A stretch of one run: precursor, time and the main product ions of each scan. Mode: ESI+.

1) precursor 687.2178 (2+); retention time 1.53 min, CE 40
97.0292;7  100.8158;9  119.0494;17  123.0443;26  125.9256;8  127.0389;17  136.0757;64  137.0792;20  145.0495;18  146.0529;10  147.0439;16  163.0604;12  164.0632;8  165.0544;40  166.0585;17  182.0333;12  182.0815;100  183.0852;46  191.5411;8  193.2092;9  214.9532;13  214.9777;87  279.0397;7  300.9570;28  325.1122;9  353.0923;10  353.5921;25  435.1305;13

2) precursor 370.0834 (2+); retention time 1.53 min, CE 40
57.0342;8  61.0291;12  69.0342;29  73.0291;11  85.0290;100  91.0396;11  97.0290;29  127.0391;69  145.0497;51  173.9726;10  174.9691;23  176.9699;8  186.9692;21  198.9687;22  210.9696;8  216.9806;11  234.9902;22  236.9907;9  276.0040;13  277.0007;53  279.0008;22  290.0568;8  295.0107;13  300.9580;25  307.0110;15  337.0217;14  397.0425;29  399.0434;13

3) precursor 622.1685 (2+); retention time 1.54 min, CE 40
91.0395;9  97.0288;21  109.0287;8  118.0864;100  127.0393;44  145.0496;54  163.0603;50  166.2485;3  186.9695;5  196.8676;4  276.9990;7  280.0518;6  289.0914;6  300.9683;20  325.1138;26  337.0214;5  679.9490;3  710.3063;6  1119.0415;3

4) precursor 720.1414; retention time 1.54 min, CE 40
67.0442;34  95.8805;36  186.9701;50  300.9539;100  300.9879;41  319.1590;31  396.0361;59

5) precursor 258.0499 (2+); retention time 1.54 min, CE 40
60.0815;4  86.0970;12  104.1072;100  125.0000;20  184.0735;13

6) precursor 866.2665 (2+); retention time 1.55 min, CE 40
120.3720;33  134.8296;31  158.3781;33  166.1301;33  167.6100;33  218.3069;36  221.5755;76  221.5967;39  241.1768;36  300.9292;66  300.9883;100  524.1509;43  705.1804;38  991.4928;44

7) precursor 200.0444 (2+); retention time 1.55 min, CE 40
55.9351;28  57.0342;26  69.0342;22  73.0291;35  84.0448;29  85.0290;49  97.0290;30  98.9758;65  110.0127;22  110.9757;47  119.0179;22  122.0965;36  128.9861;30  136.1121;32  140.0464;29  141.0501;87  146.0232;34  156.0738;27  158.9967;34  161.0283;25  164.1071;100  170.9966;51  182.0337;31  182.1177;39  183.1130;39  189.0072;35  191.0393;25  216.7798;27

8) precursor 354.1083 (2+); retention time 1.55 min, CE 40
57.0342;25  69.0342;35  73.0289;28  85.0289;100  97.0287;40  127.0390;65  143.0188;31  145.0492;43  155.0179;21  173.0292;20  182.0333;27  182.5351;22  183.0507;35  185.0299;25  191.0385;20  191.5406;21  192.0570;20  203.0397;24  216.9372;26  219.0185;17  245.0505;77  263.0595;30  263.5621;32  264.0784;43  272.0651;42  272.5665;78  273.0844;50  365.0929;24

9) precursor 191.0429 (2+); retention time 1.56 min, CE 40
56.9656;17  57.0343;18  62.0608;100  73.0290;22  84.0450;72  85.0290;22  98.9758;46  110.0129;20  110.9756;23  114.9845;18  119.0181;27  128.0708;54  130.0500;28  130.9793;29  131.0181;17  144.9585;19  145.9664;19  146.0231;31  148.0757;88  158.9979;24  161.0279;20  170.9969;21  173.0920;20  174.0763;79  176.9968;23  177.9566;30  216.4394;18  219.0178;17

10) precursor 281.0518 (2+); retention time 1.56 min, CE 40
57.0343;20  61.0291;16  69.0342;34  73.0291;23  85.0289;100  97.0288;43  98.9758;16  127.0391;59  145.0494;34  158.9966;27  162.9696;15  170.9968;15  174.9697;13  176.9696;14  182.0338;14  188.9691;17  191.0388;56  200.0252;23  200.0446;65  213.5240;26  213.5504;18  218.9795;18  219.0172;13  236.9907;36  238.9857;42  263.1305;13  272.0671;14  279.0016;75

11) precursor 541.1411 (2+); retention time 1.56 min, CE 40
85.0290;87  97.0286;24  127.0392;61  136.0614;16  145.0497;58  163.0607;12  170.9744;9  174.9696;26  186.9692;28  198.9693;28  210.9685;15  216.9799;17  217.2336;50  234.9906;39  277.0001;100  280.0521;12  288.5579;16  288.9991;14  289.0565;31  290.0591;9  295.0102;13  300.9589;14  307.0106;18  337.0182;13  369.5839;17  379.0302;22  397.0419;62  577.1072;12

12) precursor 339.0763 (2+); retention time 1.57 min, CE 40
57.0342;9  73.0291;6  85.0290;15  97.0286;10  146.0238;7  158.9968;8  161.0285;6  170.9972;8  176.9691;22  182.0337;25  188.9697;23  189.9678;10  191.0390;23  200.0444;8  201.0080;7  214.8632;21  214.8895;14  218.9800;10  219.0176;7  236.9909;8  261.0280;9  263.0608;9  272.0654;100  272.5674;20  273.0663;7  279.0016;32  300.9754;9  309.0123;10

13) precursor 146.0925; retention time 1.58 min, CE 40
51.0864;27  54.4564;32  58.6880;35  62.3711;38  91.0538;33  101.9796;29  119.0491;100

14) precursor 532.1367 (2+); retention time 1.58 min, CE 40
85.0290;83  91.0396;15  97.0289;34  127.0392;82  145.0497;63  163.0601;27  174.9688;20  185.9724;12  186.9691;39  198.9693;27  210.9693;11  214.2826;21  216.9799;19  234.9900;26  276.0040;18  277.0008;100  278.0034;14  279.0013;27  279.5532;12  280.0510;23  307.0118;23  337.0220;36  360.5790;11  361.0786;13  370.0846;12  379.0324;13  397.0432;53  559.0970;13

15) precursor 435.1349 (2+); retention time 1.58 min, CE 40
61.0292;7  69.0342;15  73.0290;10  85.0290;41  97.0290;18  127.0392;35  143.0192;9  145.0497;16  153.0396;9  155.0188;21  167.0186;6  173.0299;9  174.0450;21  183.0506;23  185.0296;15  191.0395;6  203.0405;8  217.6689;10  245.0508;49  246.0519;11  255.0708;11  264.0767;100  264.5776;29  265.0774;13  273.0818;23  305.0718;16  353.5952;8  354.1086;14

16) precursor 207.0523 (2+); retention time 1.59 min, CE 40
57.0343;28  73.0291;29  85.0290;70  97.0289;42  98.9758;100  110.0126;32  110.9756;56  116.9636;43  119.0177;32  119.0496;33  127.0391;31  128.9862;42  146.0233;46  146.0603;49  147.0441;92  152.0230;34  158.9966;42  161.0285;48  161.0596;46  164.0704;71  170.9966;77  175.0393;39  182.0332;48  189.0070;46  189.0547;38  189.1022;31  191.0391;46  215.0974;51

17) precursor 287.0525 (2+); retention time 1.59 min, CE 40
57.0342;17  69.0342;33  73.0292;13  81.0340;20  85.0290;66  97.0289;34  98.9758;30  99.0445;15  119.0181;27  124.9912;17  127.0392;31  128.0231;20  143.0017;19  145.0496;22  149.0270;13  158.9970;19  174.0184;30  186.0769;24  191.0396;18  197.0207;35  200.0446;17  206.0263;100  227.9724;15  240.9210;12  287.0486;51  291.0031;24  300.9790;27  321.0127;12

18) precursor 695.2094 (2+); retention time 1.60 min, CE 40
140.7229;14  190.8607;17  205.2570;16  216.4963;100  216.5217;28  229.0539;13  264.6930;16  272.0635;18  279.0022;20  300.9480;28  300.9827;25  443.1215;20  524.1470;25  1007.9312;16

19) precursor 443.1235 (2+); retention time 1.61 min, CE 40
69.0342;4  73.0291;6  85.0290;9  97.0288;6  127.0391;7  131.0180;4  145.0492;4  146.0231;6  155.0284;3  158.9965;7  161.0282;5  170.9966;8  182.0337;27  182.9966;6  191.0390;33  200.0444;11  201.0070;7  213.6532;5  219.0176;8  261.0284;9  263.0603;6  272.0652;100  272.5671;19  281.0707;11  353.0916;5  362.0970;33  362.5983;7  443.1239;11

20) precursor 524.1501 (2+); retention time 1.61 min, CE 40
85.0290;23  97.0289;13  123.0441;10  127.0391;18  136.0757;36  145.0497;9  146.0230;11  158.9967;11  165.0547;29  170.9966;16  182.0337;52  182.0814;64  182.9968;14  191.0390;65  200.0445;17  201.0073;17  219.0181;14  261.0285;20  263.0600;19  272.0654;77  272.5669;11  353.0917;65  353.5927;10  362.0969;33  434.1186;24  443.1233;100  443.6256;24  524.1500;39

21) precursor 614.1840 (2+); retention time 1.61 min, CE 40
85.0286;20  87.4545;12  114.8918;11  125.0999;12  126.9839;11  127.0392;17  141.9137;12  164.0296;13  182.0334;15  185.5117;13  191.0403;17  272.0658;58  299.9220;15  300.9582;100  362.0945;26  427.4711;12  443.1211;33  509.0006;11  710.5414;26  710.6689;20  778.9380;14

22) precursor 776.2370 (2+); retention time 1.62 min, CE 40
114.6184;7  161.7778;7  184.0735;9  184.3786;6  214.1831;12  214.2074;100  225.6980;8  228.1637;6  300.9766;23  314.7599;7  378.3004;9  401.9435;8  1088.3689;9

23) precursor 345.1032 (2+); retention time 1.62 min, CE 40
61.0291;18  69.0341;23  73.0291;31  85.0290;74  91.0395;15  97.0288;39  127.0391;52  145.0493;34  155.0189;39  166.0503;31  173.0296;16  174.0451;37  183.0507;25  184.0612;26  185.0299;19  203.0408;14  217.5939;25  217.6208;33  229.1556;27  245.0506;69  246.0514;18  255.0720;47  255.5746;20  264.0772;100  264.5772;31  272.0648;16  305.0697;33  407.1052;16

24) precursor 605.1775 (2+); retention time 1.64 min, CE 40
85.0288;5  103.1634;3  127.0393;5  130.0703;3  143.0025;4  182.0344;15  182.9968;6  191.0384;20  200.0435;5  201.0071;4  215.8798;7  215.9046;32  219.0186;5  245.4729;3  260.5478;4  261.0294;4  263.0611;10  272.0658;21  300.9400;4  300.9734;9  316.7047;4  353.0918;100  353.5928;21

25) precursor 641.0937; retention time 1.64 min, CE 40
50.0339;17  97.9022;19  98.9759;52  110.9757;44  158.9975;44  170.9966;44  182.9964;24  189.0073;26  201.0084;48  214.9630;17  219.0187;50  261.0275;30  279.0391;27  298.9769;28  300.9454;59  300.9868;34  316.9850;87  321.0539;21  334.9967;17  479.0405;97  641.0880;100

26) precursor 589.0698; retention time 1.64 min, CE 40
98.9755;38  110.9753;32  128.9862;20  132.9582;35  143.0022;17  144.9581;16  170.9962;59  174.9694;34  182.9971;38  186.9691;33  189.0078;22  198.9692;18  201.0082;41  215.2683;27  216.9803;24  219.0187;34  234.9899;27  261.0288;67  277.0011;73  279.0385;35  300.9662;49  307.0120;23  321.0489;49  337.0223;26  363.0534;18  381.0681;31  423.0811;100  543.1216;31

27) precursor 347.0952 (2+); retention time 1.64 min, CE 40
97.0289;7  136.0618;100  347.0948;16

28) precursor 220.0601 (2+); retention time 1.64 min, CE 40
55.9352;51  58.0659;20  71.9300;29  72.9378;44  85.0288;14  89.9402;21  90.9482;39  98.9757;13  102.9480;14  105.9350;15  107.9508;21  116.9635;28  118.9429;17  125.9613;14  131.9507;29  134.9740;12  135.9455;19  143.9503;32  149.9610;24  161.9610;41  173.9617;20  177.9562;26  178.0717;12  187.9406;57  191.9716;100  201.9570;23  205.9510;86  206.9591;14

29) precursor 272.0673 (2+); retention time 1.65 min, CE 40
57.0343;23  69.0341;10  73.0290;14  85.0289;16  97.0288;20  98.9758;24  110.0128;11  110.9756;10  119.0181;12  127.0390;12  131.0178;13  140.0230;12  146.0231;13  158.9965;22  161.0281;13  170.9965;20  182.0337;71  182.5358;8  182.9967;14  191.0389;100  191.5409;13  200.0444;35  201.0069;16  215.0838;9  219.0176;18  261.0285;17  263.0601;27  272.0650;100

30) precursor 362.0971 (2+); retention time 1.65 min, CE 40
57.0343;7  61.0292;8  69.0342;20  73.0292;11  85.0290;53  97.0290;17  98.9757;11  127.0390;36  145.0494;20  146.0235;8  158.9966;22  161.0290;8  170.9964;11  182.0339;23  182.9975;8  191.0389;42  200.0443;41  201.0070;12  219.0175;13  221.0324;7  261.0285;22  272.0656;46  272.5666;9  279.0015;11  279.0394;11  281.0714;100  281.5734;23  362.0969;15

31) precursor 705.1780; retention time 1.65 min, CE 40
50.0339;15  219.7749;100  300.9713;20  386.7500;18  506.4787;20  705.1827;74

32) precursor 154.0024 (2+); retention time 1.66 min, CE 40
55.9352;54  56.9655;16  59.9412;17  71.9299;42  72.9378;56  75.9361;16  77.9517;17  81.9999;28  89.9404;30  90.9482;100  91.0051;20  91.9672;19  95.0497;68  95.9972;18  102.9481;47  105.0024;64  106.9438;39  107.9506;27  108.9592;44  113.0192;16  114.0075;17  117.0022;23  120.9584;15  123.0443;74  125.9613;17  127.0395;15  135.9455;56  140.0468;20

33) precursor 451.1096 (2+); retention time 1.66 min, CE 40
69.0342;34  81.0340;9  85.0289;100  97.0287;37  99.0444;10  127.0392;80  145.0496;71  163.0603;11  174.9694;18  185.9734;10  186.9695;22  198.9695;20  210.9689;9  216.9813;14  233.9910;10  234.9904;24  277.0008;80  279.0006;16  279.5532;26  280.0519;33  281.0514;11  289.0015;9  300.9495;40  300.9926;11  307.0110;17  337.0210;27  397.0431;34  709.0779;14

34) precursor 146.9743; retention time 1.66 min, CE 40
76.9798;8  91.0544;26  119.0493;100  129.0179;14

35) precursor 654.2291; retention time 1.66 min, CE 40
115.8903;51  158.0141;49  300.9315;100  300.9800;99  345.7094;50  353.8171;47  358.1505;52  378.3547;50  404.8977;53  584.7739;51

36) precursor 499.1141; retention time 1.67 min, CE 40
101.0086;15  111.9564;12  127.0243;18  142.8280;11  143.0193;30  145.0351;31  153.0400;12  155.0192;48  157.0355;16  161.0290;14  167.0199;31  173.0303;40  185.0303;41  203.0405;13  217.0198;54  219.1189;57  232.2021;10  245.0506;100  263.0591;13  277.0410;15  300.9662;22  319.0515;24  337.0608;47  365.0914;21  484.7477;13

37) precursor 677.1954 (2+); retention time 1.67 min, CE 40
98.9755;11  130.8012;8  156.5357;8  158.7337;7  158.9968;15  170.9966;26  182.9966;31  189.0056;9  193.8909;7  201.0073;34  213.3429;100  213.3692;57  219.0177;26  261.0274;61  269.8177;8  270.9157;8  279.0385;27  285.0279;11  300.9698;46  321.0490;32  339.6688;8  353.8398;9  363.0580;12  423.0802;38  543.1201;41  1107.4545;9

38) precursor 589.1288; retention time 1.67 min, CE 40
98.9762;36  110.9757;27  132.9586;25  158.9737;19  158.9968;24  170.9975;45  174.9693;21  182.9969;39  186.9691;31  198.9689;20  201.0077;52  208.8487;17  213.1605;15  213.2565;18  216.9806;26  219.0185;33  234.9881;26  237.0294;18  261.0278;72  277.0002;55  279.0407;22  300.9785;31  307.0110;18  321.0498;52  337.0202;20  381.0685;23  423.0808;100  543.1201;33

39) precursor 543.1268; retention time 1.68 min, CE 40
98.9761;1  170.9968;1  182.9971;1  201.0072;1  216.9779;3  219.0185;1  261.0286;1  279.0402;1  300.9735;1  321.0489;2  363.0668;1  381.0791;14  423.0796;1  543.1319;100

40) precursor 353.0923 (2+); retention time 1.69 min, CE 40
57.0342;11  69.0340;7  73.0290;12  85.0288;15  97.0286;12  98.9757;11  110.9753;7  127.0389;9  131.0182;8  146.0225;9  158.9968;13  161.0281;6  170.9964;11  182.0337;40  182.9965;9  190.9860;10  191.0388;44  200.0449;10  201.0071;13  217.6971;11  219.0177;13  232.9975;12  261.0275;12  263.0600;28  263.5607;6  272.0652;97  272.5671;15  353.0910;100

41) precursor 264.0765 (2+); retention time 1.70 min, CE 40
57.0343;7  69.0342;7  73.0291;5  81.0452;5  85.0289;15  97.0289;10  118.0864;21  119.0901;13  122.0715;100  127.0392;12  138.0343;3  143.0193;5  144.0477;27  145.0496;4  146.0923;6  147.0969;5  155.0192;7  167.0189;4  173.0297;4  174.0452;15  183.0503;16  185.0295;9  192.0559;6  219.3154;4  227.0402;3  245.0509;26  246.0517;4  264.0774;8

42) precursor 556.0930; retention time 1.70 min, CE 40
142.9629;12  159.9649;9  171.9662;14  196.9730;13  225.9775;9  273.9977;100  275.0032;9  300.9730;19  301.9915;8  394.0399;18

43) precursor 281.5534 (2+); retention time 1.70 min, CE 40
55.0184;13  55.0550;14  57.0342;13  57.0707;18  69.0341;46  69.0705;30  81.0702;13  83.0860;25  85.0289;100  95.0860;15  97.0289;36  97.1016;25  127.0391;82  135.1172;14  145.0496;42  164.9849;14  208.8831;14  214.9894;13  215.0156;26  218.9791;21  220.9755;14  236.9907;41  238.9859;29  247.2418;16  265.2527;21  279.0013;99  280.0017;20  300.9627;13

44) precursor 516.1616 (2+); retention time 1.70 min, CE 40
81.8204;11  85.0291;40  97.0288;26  127.0391;60  145.0500;34  167.0197;12  169.8195;9  174.0451;11  185.0297;16  190.9869;11  201.0071;15  218.1233;64  232.9977;9  245.0509;100  254.5630;10  264.0759;48  264.5787;10  272.5640;11  300.9756;15  305.0738;32  354.1075;38  434.6194;21  435.1344;20  527.1450;18

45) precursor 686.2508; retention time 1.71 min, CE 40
59.0599;12  61.9448;12  62.0246;12  127.0384;19  136.0755;25  182.0811;35  216.8721;100  300.9719;26  370.2240;15  616.6364;13

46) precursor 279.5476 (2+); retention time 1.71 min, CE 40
57.0343;13  69.0342;44  72.9378;13  73.0291;13  85.0290;100  97.0289;39  127.0392;78  132.9581;23  145.0496;40  149.0234;50  158.9740;12  170.9742;13  174.9688;16  186.9692;19  198.9689;34  210.9687;15  215.9976;23  216.1233;23  216.9793;16  234.9910;36  236.9909;32  244.1180;18  262.1284;63  276.0031;22  277.0007;98  288.9998;14  307.0110;15  337.0226;14

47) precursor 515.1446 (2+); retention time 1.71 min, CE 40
85.0290;27  98.9757;45  110.9755;35  127.0394;26  158.9970;42  170.9969;49  172.9767;37  182.9966;57  190.9872;51  191.0394;35  201.0074;83  213.6713;81  213.7113;38  214.9869;25  219.0175;69  221.5949;27  232.9968;73  237.0285;39  243.0178;30  261.0281;100  272.0652;50  279.0390;39  300.9725;33  335.0286;28  353.0392;45  353.0921;34  434.1199;90  497.0827;31

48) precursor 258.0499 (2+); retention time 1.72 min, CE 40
60.0815;4  69.0342;3  85.0290;9  86.0970;11  97.0288;5  98.9757;4  104.1074;100  110.9757;3  119.0178;4  125.0000;18  127.0394;5  129.1023;3  145.0500;3  170.9968;3  177.0235;7  182.0340;3  183.0763;3  184.0735;12  190.9865;5  191.0390;6  200.0441;7  219.2663;3  232.9971;6

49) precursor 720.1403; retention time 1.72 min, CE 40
170.1867;11  216.0436;18  216.0683;100  275.9953;10  300.9503;23  300.9847;13  386.0825;12  405.4038;10  487.4267;15

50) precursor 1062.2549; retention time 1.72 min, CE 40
275.9951;14  300.9571;100  555.3156;14  709.6704;36  851.0399;15  1017.9118;19

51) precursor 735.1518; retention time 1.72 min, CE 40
201.0067;23  217.1978;47  217.2236;100  261.0277;33  297.1090;17  300.9586;38  377.1701;18  394.8412;17  434.3585;17

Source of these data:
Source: Triticum aestivum
Acquired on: Thermo Q Exactive HF-X Orbitrap
Strain: Zhoumai 22
Extract: 80% methanol
Material: grain
Method: positive polarity, C18
Sample: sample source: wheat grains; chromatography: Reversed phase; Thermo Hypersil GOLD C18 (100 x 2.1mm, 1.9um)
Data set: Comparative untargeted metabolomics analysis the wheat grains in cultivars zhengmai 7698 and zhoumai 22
